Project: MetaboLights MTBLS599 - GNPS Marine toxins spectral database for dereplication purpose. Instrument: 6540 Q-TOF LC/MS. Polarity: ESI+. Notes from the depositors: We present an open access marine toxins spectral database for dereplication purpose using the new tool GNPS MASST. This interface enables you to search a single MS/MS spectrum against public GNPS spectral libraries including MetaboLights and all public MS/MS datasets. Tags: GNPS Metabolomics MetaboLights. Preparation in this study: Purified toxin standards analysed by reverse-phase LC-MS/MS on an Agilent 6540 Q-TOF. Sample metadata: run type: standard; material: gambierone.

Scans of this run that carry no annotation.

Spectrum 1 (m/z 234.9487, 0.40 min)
strong (>30%): 67.047 70.058 77.030 81.061 89.050 90.967 91.044 226.928
medium (5-30%): 65.031 69.062 71.042 72.073 73.021 79.045 80.045 83.041 84.071 87.035 88.067 93.059 95.076 106.052 109.089 120.068 123.068 133.072 158.947 204.937

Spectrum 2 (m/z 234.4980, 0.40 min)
strong (>30%): 67.054 70.064 89.058 90.976 226.950
medium (5-30%): 62.928 65.038 69.070 71.048 72.080 73.028 77.038 79.053 80.051 81.069 84.080 87.044 88.075 91.053 93.068 95.084 97.064 102.090 105.069 106.065 107.084 133.085 158.962

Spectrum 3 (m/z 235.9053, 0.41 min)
strong (>30%): 67.049 70.059 73.023 77.033 79.048 89.053 90.970 91.047 226.934
medium (5-30%): 65.034 69.065 71.044 72.075 80.046 81.063 83.079 84.074 87.037 88.069 93.061 95.078 99.037 106.057 107.076 113.051 123.073 133.077 158.952

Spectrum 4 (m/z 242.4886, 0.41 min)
strong (>30%): 67.053 70.064 73.028 77.038 79.053 89.059 90.976 226.950
medium (5-30%): 65.038 69.069 71.048 80.051 81.069 84.080 86.095 87.043 88.075 91.053 93.069 95.085 99.043 106.064 107.050 109.099 121.099 123.080 133.086 158.962

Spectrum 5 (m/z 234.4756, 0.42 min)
strong (>30%): 67.047 70.058 77.030 87.035 89.050 90.966 226.927
medium (5-30%): 60.074 65.031 69.062 71.041 73.021 79.046 80.045 81.061 84.071 85.019 88.066 91.044 93.059 95.075 105.058 106.054 107.072 109.056 113.047 133.073 158.948

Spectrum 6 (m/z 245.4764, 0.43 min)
strong (>30%): 67.054 70.064 77.038 89.059 90.976 91.054 226.950
medium (5-30%): 65.038 69.069 71.049 72.080 73.028 79.053 80.052 81.069 84.080 87.043 88.075 93.056 93.068 95.084 97.064 99.043 105.069 107.083 119.084 133.086 158.963

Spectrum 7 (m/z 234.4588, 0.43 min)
strong (>30%): 67.047 70.058 73.021 77.031 79.047 81.061 87.035 89.051 90.967 91.045 226.930
medium (5-30%): 65.032 69.026 69.063 71.042 84.072 88.066 93.060 95.076 97.055 105.060 106.055 107.074 120.069 123.029 123.068 133.074 158.948

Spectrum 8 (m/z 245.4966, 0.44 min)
strong (>30%): 67.053 70.065 73.028 77.038 79.053 81.069 87.043 89.059 90.976 91.053 158.962 226.950
medium (5-30%): 65.038 69.034 69.069 71.049 83.049 84.080 88.075 93.056 93.068 95.084 99.042 105.069 106.064 120.079 123.079 133.084

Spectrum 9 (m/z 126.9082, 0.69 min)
strong (>30%): 62.923 64.921
medium (5-30%): 65.032 67.048 69.063 70.059 71.042 72.930 77.031 79.045 81.061 82.061 87.034 89.050 90.968 91.044 93.061 106.055 107.039 123.068

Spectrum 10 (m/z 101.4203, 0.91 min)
strong (>30%): 62.928
medium (5-30%): 64.926 65.037 67.053 68.049 69.069 70.064 72.936 73.028 77.037 79.053 80.054 81.069 88.076 89.059 90.976 91.054 93.067

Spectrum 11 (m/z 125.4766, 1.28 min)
strong (>30%): 62.929 64.927 70.064 88.075
medium (5-30%): 60.043 65.038 69.069 72.936 74.059 77.037 79.054 84.958 89.059 90.976 91.054 96.921 102.090 112.897 122.923

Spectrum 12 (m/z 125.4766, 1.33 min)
strong (>30%): 62.928 64.927 70.064 88.075
medium (5-30%): 60.043 65.038 67.053 68.048 74.059 77.037 79.053 80.948 89.059 90.976 91.053 93.069 105.068 107.049 109.066 112.895
weak (<5%): 81.069 102.090

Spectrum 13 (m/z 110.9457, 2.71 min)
strong (>30%): 62.928 70.065 77.038 88.075 91.053
medium (5-30%): 64.927 65.038 67.054 68.048 69.070 72.080 73.027 79.053 81.068 87.042 89.059 90.976 93.069 94.064 95.049 95.084 97.064 102.090 105.069 107.048 107.084 109.063 109.101

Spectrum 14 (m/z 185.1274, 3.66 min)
strong (>30%): 62.928 64.926 67.053 70.064 77.038 79.054
medium (5-30%): 65.038 68.049 69.069 71.049 71.085 72.080 73.028 74.058 80.972 81.068 83.084 87.043 88.076 89.059 91.053 93.068 95.084 98.983 101.059 105.069 121.098 123.079

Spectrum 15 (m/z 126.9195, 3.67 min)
strong (>30%): 62.928 70.065 77.038
medium (5-30%): 64.926 65.039 67.054 68.049 69.069 71.049 71.085 73.028 79.053 80.051 80.972 81.069 87.043 88.075 89.059 91.053 93.068 95.084 97.064 98.983 101.059 105.068 107.085 119.084 123.080

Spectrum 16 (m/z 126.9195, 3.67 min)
strong (>30%): 62.928 70.065 88.075
medium (5-30%): 64.926 65.037 67.053 69.069 71.049 73.026 77.038 79.053 80.052 80.972 81.069 84.959 87.044 89.059 90.975 91.054 93.069 94.065 95.085 97.064 98.982 105.069 107.083 115.054 123.081

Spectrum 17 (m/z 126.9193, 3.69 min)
strong (>30%): 62.928 70.065 88.075
medium (5-30%): 64.926 65.038 67.053 68.049 69.069 71.049 71.068 71.084 73.027 77.038 79.054 80.973 81.069 87.042 89.059 91.053 93.069 95.085 97.064 98.983 102.090 105.069 107.084 119.084 123.080

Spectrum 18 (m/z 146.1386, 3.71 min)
strong (>30%): 62.922 70.058 88.066
medium (5-30%): 64.920 65.031 67.047 69.026 69.063 71.042 71.061 71.079 73.021 77.030 79.045 80.965 81.061 87.035 89.050 90.967 91.045 93.060 95.075 98.974 102.080 105.058 107.074 119.073 123.067

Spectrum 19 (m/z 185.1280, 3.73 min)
strong (>30%): 62.929 70.064 88.075 119.084
medium (5-30%): 64.926 65.038 67.053 69.033 69.070 71.048 71.085 73.027 74.059 77.037 79.053 80.973 81.069 87.043 89.059 90.975 91.053 93.068 95.085 98.983 105.069 107.084 120.087 123.080

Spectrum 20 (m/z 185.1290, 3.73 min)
strong (>30%): 62.928 70.064 88.075 119.084
medium (5-30%): 64.927 65.038 67.053 69.069 71.048 71.085 72.080 73.027 74.059 77.038 79.054 81.068 87.043 89.059 91.053 93.068 95.084 97.063 98.983 102.090 105.068 107.084 120.088 135.079

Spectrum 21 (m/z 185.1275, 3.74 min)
strong (>30%): 62.928 70.065 88.075 119.084
medium (5-30%): 64.926 65.038 67.053 69.032 69.069 71.048 71.084 72.080 74.059 77.038 79.053 80.973 81.069 87.043 89.059 91.053 95.084 98.983 102.090 105.069 107.084 109.099 120.087 135.079

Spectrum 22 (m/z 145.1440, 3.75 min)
strong (>30%): 62.928 70.064 88.075 119.085
medium (5-30%): 64.926 65.038 67.053 69.033 69.070 71.049 71.084 73.028 74.059 77.038 79.053 81.069 87.043 89.059 90.976 91.053 93.069 98.983 101.059 102.091 105.069 107.084 115.052 123.080

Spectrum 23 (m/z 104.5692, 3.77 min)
strong (>30%): 62.928 70.065 88.075 91.053
medium (5-30%): 60.044 63.023 64.926 65.037 67.053 69.034 69.069 71.048 71.085 73.028 73.064 74.060 77.038 79.053 80.973 81.069 85.027 87.043 89.059 93.069 95.085 97.064 98.983 102.090

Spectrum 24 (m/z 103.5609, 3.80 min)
strong (>30%): 62.928 64.926 65.037 67.054 69.069 70.065 71.048 77.038 79.053 81.069 87.043 88.075 89.059 91.053
medium (5-30%): 60.043 69.032 71.085 73.028 74.059 80.050 83.047 90.975 92.056 93.069 95.084 97.063 98.983 99.043

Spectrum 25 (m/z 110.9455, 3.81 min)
strong (>30%): 62.928 64.926 67.053 70.064 71.049 77.038 79.054 88.075 89.059 91.053 107.084
medium (5-30%): 65.037 69.033 69.069 71.085 73.028 81.069 83.048 83.085 87.043 90.976 93.068 95.085 98.983 105.069 107.048 109.064 109.098

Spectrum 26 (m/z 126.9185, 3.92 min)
strong (>30%): 62.928 67.053 70.065 77.038 79.054 88.075 89.059 91.053
medium (5-30%): 64.926 65.038 69.069 71.049 71.085 73.027 81.069 87.043 90.975 93.069 95.085 97.063 99.043 105.069 107.049 107.083 119.084 120.080 121.097 123.080

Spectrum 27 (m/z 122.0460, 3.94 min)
strong (>30%): 62.922 64.920 67.047 70.058 77.030 89.050
medium (5-30%): 65.031 69.025 69.062 71.042 71.078 73.020 73.056 79.046 81.061 87.035 88.066 90.967 91.044 93.059 95.075 98.974 105.058 106.075 107.074 109.054 117.056 119.072

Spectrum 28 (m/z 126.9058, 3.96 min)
strong (>30%): 62.922 67.047 70.058 77.030 81.061 88.066 89.050 95.075
medium (5-30%): 64.920 65.032 68.042 69.062 71.041 71.078 73.021 79.046 83.076 87.034 90.967 91.044 93.060 97.055 105.058 107.073 109.054 109.088 119.073 123.067

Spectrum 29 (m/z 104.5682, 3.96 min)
strong (>30%): 62.928 67.053 70.065 77.038 88.074 89.059 91.053
medium (5-30%): 64.926 65.038 68.048 69.033 69.070 71.048 71.085 73.028 79.054 80.051 81.068 83.048 83.085 85.028 87.043 90.975 93.069 95.050 95.084 97.064 103.052

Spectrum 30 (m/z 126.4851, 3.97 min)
strong (>30%): 62.928 67.054 70.064 77.038 89.059 91.053 119.085
medium (5-30%): 64.926 65.037 69.069 71.048 71.085 73.027 79.053 81.069 83.084 87.044 88.075 93.069 94.065 95.084 101.058 105.069 106.084 107.084 115.053 120.086 123.079

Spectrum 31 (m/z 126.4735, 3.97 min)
strong (>30%): 62.922 70.058 88.067 89.050 91.045 119.073
medium (5-30%): 64.920 65.032 67.047 69.027 69.063 71.042 71.079 73.020 77.031 79.046 81.061 83.041 83.077 87.035 90.967 93.061 95.076 99.035 105.059 107.075 109.090 123.068

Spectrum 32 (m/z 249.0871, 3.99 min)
strong (>30%): 119.074
medium (5-30%): 62.923 67.047 69.027 70.058 77.031 79.046 88.067 89.051 91.045 107.075 120.077 135.067
weak (<5%): 64.921 105.059

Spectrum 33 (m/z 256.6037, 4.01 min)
strong (>30%): 107.085 119.086
medium (5-30%): 69.033 91.054 120.088 135.079

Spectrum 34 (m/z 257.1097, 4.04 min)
strong (>30%): 107.085 119.086
medium (5-30%): 69.033 91.054 120.088 135.079

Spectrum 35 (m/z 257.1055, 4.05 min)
strong (>30%): 107.085 119.086
medium (5-30%): 69.033 91.054 120.088 135.080

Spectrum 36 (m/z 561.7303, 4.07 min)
strong (>30%): 107.086 119.086
medium (5-30%): 69.033 91.054 120.088 135.080

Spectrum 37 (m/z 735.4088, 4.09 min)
strong (>30%): 107.085 119.085
medium (5-30%): 69.033 91.053 109.064 120.088 135.079 161.095 219.137
weak (<5%): 81.069 105.069

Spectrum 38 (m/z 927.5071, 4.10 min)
strong (>30%): 81.069 95.049 95.084 109.063 111.080 121.100 137.096
medium (5-30%): 67.052 69.031 81.033 99.041 107.083 109.099 119.083 123.080 131.086 133.100 135.077 142.077 147.081 149.058 157.100 161.094 165.090 177.091 181.098 205.117 219.138

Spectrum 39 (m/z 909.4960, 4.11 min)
strong (>30%): 67.053 81.067 83.083 85.064 95.048 97.061 105.071 107.092 109.062 109.098 111.077 119.079 123.079 133.063 137.020 137.096 149.063 151.073 161.094 163.076 169.052 177.089 182.111 185.129 215.142 267.135 267.176 271.168

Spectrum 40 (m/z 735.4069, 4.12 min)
strong (>30%): 81.069 107.085 109.064 119.084 161.095 219.137
medium (5-30%): 67.054 69.033 81.033 91.053 93.069 95.048 95.085 99.043 105.069 109.028 109.100 111.079 127.074 133.100 135.079 137.095 149.095 151.074 159.115 175.111 217.157 220.141

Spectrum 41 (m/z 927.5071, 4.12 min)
strong (>30%): 67.053 81.032 81.069 95.047 95.085 99.043 107.085 109.063 111.081 119.083 121.063 137.060 137.095 143.086 161.095 169.048 177.125
medium (5-30%): 91.050 109.102 113.058 131.085 133.101 139.036 151.074 165.089 167.069 175.109 199.109

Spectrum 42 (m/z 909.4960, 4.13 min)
strong (>30%): 67.053 69.033 81.069 91.053 93.069 95.011 95.050 107.084 109.025 109.065 111.077 113.057 117.055 121.100 161.096 169.100 173.133 177.088 215.144
medium (5-30%): 89.037 129.069 131.086 147.110 179.105 181.119 187.108 197.132 391.167

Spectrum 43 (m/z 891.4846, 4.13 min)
strong (>30%): 81.068 107.084 109.028
medium (5-30%): 67.053 79.048 81.033 83.047 83.083 91.050 93.066 95.052 95.082 107.047 109.065 109.098 111.077 121.064 121.097 127.070 131.080 135.080 135.115 146.100 159.113 197.058 229.120 277.195 395.200

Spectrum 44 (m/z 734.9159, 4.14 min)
strong (>30%): 81.069 107.085 109.064 119.084 161.095 219.137
medium (5-30%): 67.054 69.033 79.053 81.033 91.053 93.069 95.048 95.084 105.069 109.027 109.100 111.079 113.059 123.079 127.074 133.100 137.095 151.074 157.099 159.116 217.157 220.140

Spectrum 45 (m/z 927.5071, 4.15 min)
strong (>30%): 81.069 95.047 109.063 111.081 121.063 161.092
medium (5-30%): 69.070 81.032 95.083 97.063 99.042 105.068 107.084 121.103 125.058 125.092 133.098 137.095 139.074 151.074 159.117 163.108 165.088 175.108 177.088 177.126 219.134 221.125

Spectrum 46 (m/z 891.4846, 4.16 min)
strong (>30%): 81.068 96.052 109.027 109.065
medium (5-30%): 55.016 69.032 95.013 96.086 111.080 123.040 133.060 133.100 137.056 143.084 149.057 151.068 157.097 163.113 177.124 179.101 191.105 199.142 219.134 231.135 271.090 311.197 318.192 369.201

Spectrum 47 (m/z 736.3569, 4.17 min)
strong (>30%): 109.064 119.085 161.095 219.137
medium (5-30%): 67.053 69.033 79.054 81.033 81.069 91.054 93.069 95.048 95.084 105.069 107.085 109.027 109.100 111.079 121.100 127.074 133.099 135.079 137.095 151.074 159.116 175.111 217.157 220.140

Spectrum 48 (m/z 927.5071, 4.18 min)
strong (>30%): 67.052 71.047 81.069 107.084 109.063 151.073 177.124 201.125
medium (5-30%): 55.053 79.051 91.053 93.068 108.087 109.100 123.077 127.039 127.075 133.098 137.094 143.082 145.101 159.115 161.094 163.074 173.093 173.129 175.106 219.136

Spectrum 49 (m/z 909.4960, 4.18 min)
strong (>30%): 55.054 67.054 81.070 83.049 83.081 93.067 95.046 109.064 111.041 115.054 121.062 133.098 143.087 147.081 157.100 159.112 161.093 165.086 173.099 179.064 191.110 203.103 215.102 217.154 227.134 337.210 371.215 409.173

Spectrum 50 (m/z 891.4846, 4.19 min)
strong (>30%): 109.027 109.062
medium (5-30%): 53.038 67.055 79.053 82.040 83.046 87.042 93.065 97.026 97.064 105.067 107.084 111.043 121.062 127.038 132.094 145.104 147.039 147.115 151.073 161.097 163.075 205.121 221.109 235.113 272.166 309.141

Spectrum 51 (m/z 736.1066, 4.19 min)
strong (>30%): 81.069 109.064 119.084 161.095 219.137
medium (5-30%): 67.053 69.033 70.064 79.053 81.033 91.054 93.069 95.048 95.085 105.069 107.084 109.027 109.100 111.079 121.100 123.079 133.100 135.079 137.095 149.095 151.074 159.116 217.156
